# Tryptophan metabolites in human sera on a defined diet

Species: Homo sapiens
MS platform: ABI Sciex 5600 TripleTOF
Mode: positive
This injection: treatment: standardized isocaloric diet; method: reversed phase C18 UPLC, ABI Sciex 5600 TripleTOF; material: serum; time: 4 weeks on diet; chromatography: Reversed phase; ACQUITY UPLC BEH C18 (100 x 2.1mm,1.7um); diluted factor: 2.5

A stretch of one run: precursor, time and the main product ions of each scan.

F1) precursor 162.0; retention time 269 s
(98.9, 100%)
(89.9, 6%)
(84.9, 19%)
(74.9, 23%)
(58.9, 21%)
(57.9, 56%)
(53.9, 20%)

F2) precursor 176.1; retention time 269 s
(148.0, 15%)
(72.9, 100%)
(56.9, 9%)
(56.9, 19%)
(55.9, 88%)
(55.9, 18%)

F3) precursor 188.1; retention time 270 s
(129.8, 54%)
(71.9, 53%)
(67.0, 39%)
(55.9, 100%)

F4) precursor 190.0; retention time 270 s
(131.8, 100%)
(72.9, 25%)
(55.9, 87%)
(53.9, 43%)

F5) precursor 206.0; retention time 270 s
(72.9, 29%)
(55.9, 100%)

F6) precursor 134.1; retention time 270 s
(92.9, 9%)
(74.9, 42%)
(70.9, 33%)
(69.9, 24%)
(57.9, 100%)

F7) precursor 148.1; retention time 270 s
(148.0, 41%)
(72.9, 86%)
(61.0, 78%)
(55.9, 100%)

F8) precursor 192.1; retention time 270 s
(105.0, 69%)
(100.9, 50%)
(72.9, 64%)
(71.9, 14%)
(55.9, 100%)

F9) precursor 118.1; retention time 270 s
(118.0, 6%)
(89.9, 8%)
(85.9, 5%)
(76.9, 8%)
(72.9, 100%)
(72.0, 12%)
(71.9, 44%)
(59.9, 45%)
(58.0, 45%)
(55.9, 41%)

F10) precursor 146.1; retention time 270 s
(146.0, 65%)
(100.9, 9%)
(100.9, 60%)
(72.9, 76%)
(71.9, 28%)
(59.9, 44%)
(56.9, 58%)
(55.9, 100%)

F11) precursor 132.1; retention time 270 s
(73.9, 20%)
(72.9, 100%)
(71.9, 4%)
(56.9, 8%)
(55.9, 34%)

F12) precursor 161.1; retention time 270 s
(161.0, 39%)
(124.9, 26%)
(115.9, 33%)
(99.9, 31%)
(98.9, 15%)
(98.9, 39%)
(84.9, 100%)
(74.9, 27%)
(72.9, 33%)
(56.9, 18%)
